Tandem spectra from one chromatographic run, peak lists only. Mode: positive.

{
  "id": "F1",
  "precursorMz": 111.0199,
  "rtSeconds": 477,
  "mzs": [97.010, 96.009, 106.014, 87.003, 88.004, 98.012, 109.018, 100.013, 88.021, 99.016, 102.957, 99.948, 109.113],
  "intensities": [999, 664, 589, 420, 372, 325, 292, 174, 151, 104, 90, 85, 66]
}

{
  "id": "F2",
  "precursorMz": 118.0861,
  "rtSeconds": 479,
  "mzs": [118.083, 96.514],
  "intensities": [999, 72]
}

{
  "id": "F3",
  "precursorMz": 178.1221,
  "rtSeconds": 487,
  "mzs": [178.120, 101.003, 119.049, 119.841, 137.966, 121.102],
  "intensities": [999, 151, 121, 111, 61, 48]
}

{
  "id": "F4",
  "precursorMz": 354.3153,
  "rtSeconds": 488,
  "mzs": [354.319, 331.300, 332.306, 343.284, 95.015, 352.237, 331.253, 264.270, 313.286, 294.933, 160.045, 296.295, 316.097, 165.088, 311.275, 334.371, 79.020, 123.112, 218.145, 333.843, 129.039, 179.035, 289.015, 184.076, 244.072, 344.291, 254.089, 329.118],
  "intensities": [999, 694, 191, 161, 148, 144, 141, 131, 127, 121, 114, 114, 114, 107, 104, 104, 97, 94, 94, 94, 87, 87, 87, 84, 84, 84, 80, 80]
}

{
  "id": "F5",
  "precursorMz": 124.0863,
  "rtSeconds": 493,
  "mzs": [124.086, 112.141],
  "intensities": [999, 87]
}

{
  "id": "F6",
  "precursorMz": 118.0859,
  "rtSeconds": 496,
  "mzs": [118.085, 115.935],
  "intensities": [999, 62]
}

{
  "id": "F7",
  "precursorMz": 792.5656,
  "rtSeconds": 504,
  "mzs": [605.550, 184.072, 606.551, 790.555, 789.617, 607.552, 185.077, 352.279, 788.607, 604.535, 792.561, 603.530, 651.529, 654.555, 341.303, 653.544, 605.463],
  "intensities": [999, 955, 410, 410, 179, 141, 129, 96, 96, 90, 86, 85, 76, 69, 60, 48, 43]
}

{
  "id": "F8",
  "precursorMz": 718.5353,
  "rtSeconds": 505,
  "mzs": [184.073, 577.520, 718.544, 578.520, 579.526, 575.524, 716.566, 186.076, 715.521, 124.998, 185.077, 535.437, 311.265, 188.970, 576.501, 86.095, 265.248, 283.272, 209.225, 528.200, 436.299, 527.879, 579.900, 632.508, 655.375, 682.420, 503.264, 578.435],
  "intensities": [999, 854, 594, 213, 119, 90, 80, 78, 76, 74, 72, 70, 65, 63, 61, 59, 55, 55, 51, 51, 49, 49, 49, 47, 45, 45, 43, 43]
}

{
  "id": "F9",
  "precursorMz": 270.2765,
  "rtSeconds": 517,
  "mzs": [270.277, 212.112, 203.146, 214.210, 222.894, 135.005, 121.105, 179.980, 206.924, 162.063],
  "intensities": [999, 109, 99, 99, 89, 82, 75, 75, 68, 41]
}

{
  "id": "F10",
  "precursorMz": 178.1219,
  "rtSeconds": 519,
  "mzs": [178.119, 119.052, 120.050, 91.055, 101.001, 132.079, 137.080],
  "intensities": [999, 121, 62, 59, 59, 56, 54]
}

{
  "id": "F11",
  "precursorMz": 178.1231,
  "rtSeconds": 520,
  "mzs": [178.120, 101.000, 145.006, 113.965],
  "intensities": [999, 151, 110, 73]
}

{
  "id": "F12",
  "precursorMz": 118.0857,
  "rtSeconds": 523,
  "mzs": [118.086, 97.017, 105.938],
  "intensities": [999, 129, 70]
}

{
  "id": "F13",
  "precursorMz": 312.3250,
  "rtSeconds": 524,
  "mzs": [312.326, 211.145, 121.031, 93.067, 310.212, 308.917, 270.279, 271.281, 271.311, 125.965, 275.078, 290.279, 310.314, 208.926, 157.094, 253.206, 245.154],
  "intensities": [999, 97, 83, 75, 75, 72, 67, 67, 67, 61, 61, 58, 58, 47, 44, 44, 36]
}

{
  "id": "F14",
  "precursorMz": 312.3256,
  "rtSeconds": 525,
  "mzs": [312.326, 270.211, 122.102, 186.877, 212.044, 292.083, 275.075, 176.083, 310.117, 310.306, 271.256],
  "intensities": [999, 139, 85, 78, 69, 63, 57, 51, 51, 51, 33]
}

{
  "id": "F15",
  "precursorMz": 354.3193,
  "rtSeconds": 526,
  "mzs": [354.315, 331.307, 313.297, 75.028, 179.031, 333.300, 109.035, 338.053, 85.045, 172.130, 332.301, 99.060, 295.281, 129.072, 162.088, 117.073, 316.105, 147.086, 294.951, 343.281, 114.949, 204.067, 313.136, 352.118, 77.003, 115.961, 97.100, 311.301],
  "intensities": [999, 538, 235, 221, 221, 212, 149, 149, 145, 145, 140, 127, 127, 122, 122, 113, 113, 108, 108, 108, 104, 99, 95, 90, 86, 86, 72, 68]
}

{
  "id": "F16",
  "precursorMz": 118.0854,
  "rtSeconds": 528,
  "mzs": [118.085, 111.956],
  "intensities": [999, 57]
}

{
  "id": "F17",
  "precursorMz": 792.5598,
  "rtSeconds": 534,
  "mzs": [184.072, 605.548, 606.552, 790.561, 789.616, 607.561, 185.077, 788.612, 604.541, 651.539, 265.249, 186.076],
  "intensities": [999, 643, 334, 228, 168, 120, 118, 89, 80, 59, 45, 43]
}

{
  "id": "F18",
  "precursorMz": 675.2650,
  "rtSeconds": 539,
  "mzs": [675.266, 184.073, 407.141, 655.278, 185.075, 551.499, 275.040, 486.237, 333.102, 673.479, 393.272, 577.529, 454.058, 642.463, 227.156, 408.139, 673.207, 392.229, 514.362, 535.507, 86.095, 145.087, 617.460, 656.294, 672.867, 304.087, 670.771, 247.028],
  "intensities": [999, 386, 105, 45, 32, 27, 26, 26, 24, 24, 23, 23, 23, 23, 21, 21, 21, 20, 18, 18, 18, 18, 18, 18, 18, 17, 17, 16]
}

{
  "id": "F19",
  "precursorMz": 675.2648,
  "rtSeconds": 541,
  "mzs": [184.073, 675.263, 407.147],
  "intensities": [999, 700, 116]
}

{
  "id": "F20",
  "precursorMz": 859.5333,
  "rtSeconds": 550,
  "mzs": [599.500, 603.537, 600.503, 601.519, 184.073, 207.998, 859.534, 283.019, 857.529, 604.537, 602.518, 313.275, 305.991, 855.713, 651.538, 597.491, 673.524, 415.001, 137.132, 599.390, 856.578, 603.482, 675.541, 704.243, 162.904, 203.062, 344.245, 475.280],
  "intensities": [999, 613, 611, 553, 384, 368, 294, 222, 199, 194, 166, 148, 139, 134, 104, 99, 90, 88, 86, 86, 86, 83, 81, 81, 79, 79, 79, 79]
}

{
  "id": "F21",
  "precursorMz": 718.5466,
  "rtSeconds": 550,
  "mzs": [184.072, 577.526, 718.551, 578.523, 676.269, 675.275, 579.525, 185.072, 125.000, 558.506, 265.256],
  "intensities": [999, 338, 184, 177, 124, 123, 94, 56, 53, 52, 42]
}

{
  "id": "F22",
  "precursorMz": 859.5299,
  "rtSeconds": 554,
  "mzs": [599.505, 184.073, 283.018, 601.522, 600.503, 603.537, 859.533, 263.239, 597.488, 313.267, 314.279, 207.999, 602.521, 284.010, 604.528, 185.072, 281.985, 673.523, 239.241, 857.495, 856.586, 857.582, 306.979, 565.198, 727.609, 146.980, 189.165, 268.214],
  "intensities": [999, 614, 445, 387, 333, 277, 229, 155, 144, 136, 136, 130, 116, 106, 96, 90, 90, 90, 80, 80, 74, 74, 72, 70, 70, 66, 66, 64]
}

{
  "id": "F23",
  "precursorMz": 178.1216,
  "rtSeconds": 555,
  "mzs": [178.119, 134.073],
  "intensities": [999, 76]
}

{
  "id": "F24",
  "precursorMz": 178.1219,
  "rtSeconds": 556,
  "mzs": [178.119, 119.047, 150.952],
  "intensities": [999, 340, 82]
}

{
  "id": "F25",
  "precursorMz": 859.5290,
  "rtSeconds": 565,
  "mzs": [599.505, 184.072, 603.531, 600.507, 859.521, 207.998, 601.518, 283.016, 313.277, 604.533, 857.514, 673.516, 145.100, 598.498, 283.993, 252.881, 602.512, 856.498, 109.098, 123.120, 134.101, 555.292, 132.090, 175.116, 421.073, 845.643, 856.553, 503.340],
  "intensities": [999, 666, 468, 409, 260, 245, 194, 180, 165, 152, 131, 109, 96, 86, 81, 69, 69, 69, 68, 68, 65, 65, 61, 58, 58, 58, 56, 55]
}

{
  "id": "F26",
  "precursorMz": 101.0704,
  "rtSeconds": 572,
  "mzs": [101.070, 98.006],
  "intensities": [999, 88]
}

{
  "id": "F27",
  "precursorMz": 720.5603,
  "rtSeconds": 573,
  "mzs": [184.072, 577.517, 720.558, 718.566, 717.577],
  "intensities": [999, 221, 212, 139, 65]
}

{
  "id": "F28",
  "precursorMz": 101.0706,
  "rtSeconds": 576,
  "mzs": [101.070, 98.011],
  "intensities": [999, 125]
}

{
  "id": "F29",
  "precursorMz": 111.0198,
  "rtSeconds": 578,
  "mzs": [97.009, 100.012, 106.015, 87.003, 109.022, 98.016, 88.000, 107.016, 86.940, 93.044],
  "intensities": [999, 362, 358, 256, 256, 222, 196, 155, 75, 57]
}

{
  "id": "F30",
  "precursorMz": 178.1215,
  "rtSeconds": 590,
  "mzs": [178.120, 119.048, 137.064],
  "intensities": [999, 106, 78]
}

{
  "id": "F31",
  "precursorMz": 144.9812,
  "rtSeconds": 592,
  "mzs": [121.965, 144.983, 123.964, 110.887, 119.975],
  "intensities": [999, 872, 101, 75, 59]
}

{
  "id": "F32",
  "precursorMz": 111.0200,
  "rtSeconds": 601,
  "mzs": [97.008, 106.014, 96.009, 100.011, 88.005, 89.001, 87.005, 109.019],
  "intensities": [999, 439, 244, 171, 139, 139, 129, 125]
}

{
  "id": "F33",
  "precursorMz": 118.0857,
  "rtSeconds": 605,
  "mzs": [118.087, 86.422],
  "intensities": [999, 62]
}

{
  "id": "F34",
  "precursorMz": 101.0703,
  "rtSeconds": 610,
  "mzs": [101.070, 98.005],
  "intensities": [999, 54]
}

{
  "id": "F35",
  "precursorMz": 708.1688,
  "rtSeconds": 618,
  "mzs": [708.172, 184.073, 705.589, 704.556, 706.491, 285.005, 564.536, 301.059, 571.485, 374.093, 185.076, 429.724, 341.290, 305.993, 339.295, 463.321, 563.528, 313.273, 643.535, 502.481, 164.917, 225.041, 300.063, 314.279, 357.081, 601.868, 184.049, 342.027],
  "intensities": [999, 502, 214, 128, 125, 123, 85, 74, 74, 58, 55, 55, 53, 50, 50, 50, 50, 48, 48, 47, 45, 45, 45, 45, 45, 45, 44, 44]
}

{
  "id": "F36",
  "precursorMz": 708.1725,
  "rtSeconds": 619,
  "mzs": [708.166, 184.073, 705.551, 706.535, 564.552, 563.525, 705.494, 706.485, 706.586, 704.573, 286.008, 357.072, 571.467, 288.015, 312.271, 371.099, 705.402, 340.294, 356.040, 431.101, 302.059, 184.041, 481.254, 86.095, 225.040, 375.071, 327.326, 313.222],
  "intensities": [999, 600, 191, 150, 134, 131, 131, 116, 110, 85, 80, 79, 64, 56, 54, 54, 54, 52, 52, 52, 51, 47, 47, 46, 46, 46, 43, 41]
}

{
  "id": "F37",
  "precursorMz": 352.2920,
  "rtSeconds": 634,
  "mzs": [184.072, 264.268, 343.286, 343.790, 265.271, 185.077, 85.101, 152.069],
  "intensities": [999, 521, 230, 154, 101, 67, 53, 41]
}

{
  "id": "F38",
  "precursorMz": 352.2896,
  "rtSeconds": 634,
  "mzs": [184.072, 264.268, 343.285, 265.274, 343.786, 256.261, 344.293, 224.171, 125.000, 185.075],
  "intensities": [999, 585, 208, 158, 59, 56, 55, 53, 42, 42]
}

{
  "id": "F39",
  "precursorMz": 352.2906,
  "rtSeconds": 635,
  "mzs": [184.073, 264.268, 343.284, 265.270, 125.002, 185.072, 186.077, 343.779],
  "intensities": [999, 775, 165, 130, 99, 99, 78, 54]
}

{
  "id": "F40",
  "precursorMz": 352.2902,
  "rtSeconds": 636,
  "mzs": [184.073, 264.266, 343.283, 265.270, 343.786, 185.076, 344.293, 256.262, 85.103, 124.997],
  "intensities": [999, 583, 520, 137, 82, 54, 52, 50, 43, 43]
}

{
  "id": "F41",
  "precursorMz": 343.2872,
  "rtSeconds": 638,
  "mzs": [184.074, 264.271, 343.288, 105.038, 256.266, 265.275, 77.013, 341.363, 124.999, 341.272, 218.275, 285.821, 295.117, 266.265, 83.084, 290.141],
  "intensities": [999, 475, 345, 81, 77, 74, 66, 64, 57, 57, 55, 51, 51, 49, 47, 47]
}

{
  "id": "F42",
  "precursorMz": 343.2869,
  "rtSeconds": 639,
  "mzs": [184.075, 264.268, 343.291, 86.098, 255.274, 265.274, 185.076, 219.249, 97.940, 274.117, 322.907, 242.010, 302.143, 125.937, 266.281, 341.228, 327.214, 341.302, 214.091, 256.268, 124.085, 296.076, 127.146, 129.971, 341.257, 183.175, 283.260],
  "intensities": [999, 501, 383, 205, 178, 178, 175, 124, 108, 104, 104, 91, 84, 81, 81, 81, 77, 77, 74, 71, 67, 67, 61, 57, 54, 44, 44]
}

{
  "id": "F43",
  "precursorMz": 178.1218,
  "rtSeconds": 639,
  "mzs": [178.120, 119.048, 153.997, 149.087, 137.104, 101.002],
  "intensities": [999, 242, 192, 115, 92, 50]
}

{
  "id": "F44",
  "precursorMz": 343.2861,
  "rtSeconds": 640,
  "mzs": [184.073, 264.268, 265.272, 185.075, 257.263, 324.185, 299.043, 303.826, 98.983, 315.758, 341.257, 86.097, 303.211, 184.038, 240.227],
  "intensities": [999, 899, 184, 114, 72, 70, 58, 58, 56, 56, 56, 51, 51, 49, 47]
}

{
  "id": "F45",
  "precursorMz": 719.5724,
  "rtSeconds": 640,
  "mzs": [184.072, 719.573, 264.270, 699.552, 518.491, 698.556],
  "intensities": [999, 177, 170, 62, 59, 44]
}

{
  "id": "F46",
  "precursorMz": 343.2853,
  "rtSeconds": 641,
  "mzs": [184.073, 343.284, 264.267, 127.100, 265.271, 313.174, 86.098, 184.107, 241.097, 266.253, 107.022, 341.211, 148.016, 264.230, 341.270, 151.148, 256.268],
  "intensities": [999, 470, 262, 193, 189, 143, 138, 129, 115, 115, 110, 106, 97, 97, 92, 87, 74]
}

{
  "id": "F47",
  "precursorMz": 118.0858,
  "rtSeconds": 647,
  "mzs": [118.085, 102.940],
  "intensities": [999, 66]
}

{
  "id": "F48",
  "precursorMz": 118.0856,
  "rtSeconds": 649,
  "mzs": [118.085, 118.060, 118.003, 117.981, 116.970],
  "intensities": [999, 107, 83, 74, 52]
}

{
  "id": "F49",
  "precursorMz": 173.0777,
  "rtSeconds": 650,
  "mzs": [173.078, 130.060, 83.927, 132.068],
  "intensities": [999, 274, 63, 57]
}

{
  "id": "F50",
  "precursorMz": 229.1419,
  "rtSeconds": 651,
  "mzs": [229.140, 148.084, 134.068, 181.950, 128.916, 185.091, 165.160, 212.125, 110.093, 163.964],
  "intensities": [999, 71, 62, 57, 55, 55, 50, 47, 43, 43]
}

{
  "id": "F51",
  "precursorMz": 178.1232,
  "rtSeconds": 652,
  "mzs": [178.120, 120.054, 119.047, 91.055, 119.976, 137.106],
  "intensities": [999, 170, 128, 60, 60, 45]
}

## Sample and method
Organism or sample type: Mus musculus
Instrument: maXis
Health: autism spectrum disorder model
Title: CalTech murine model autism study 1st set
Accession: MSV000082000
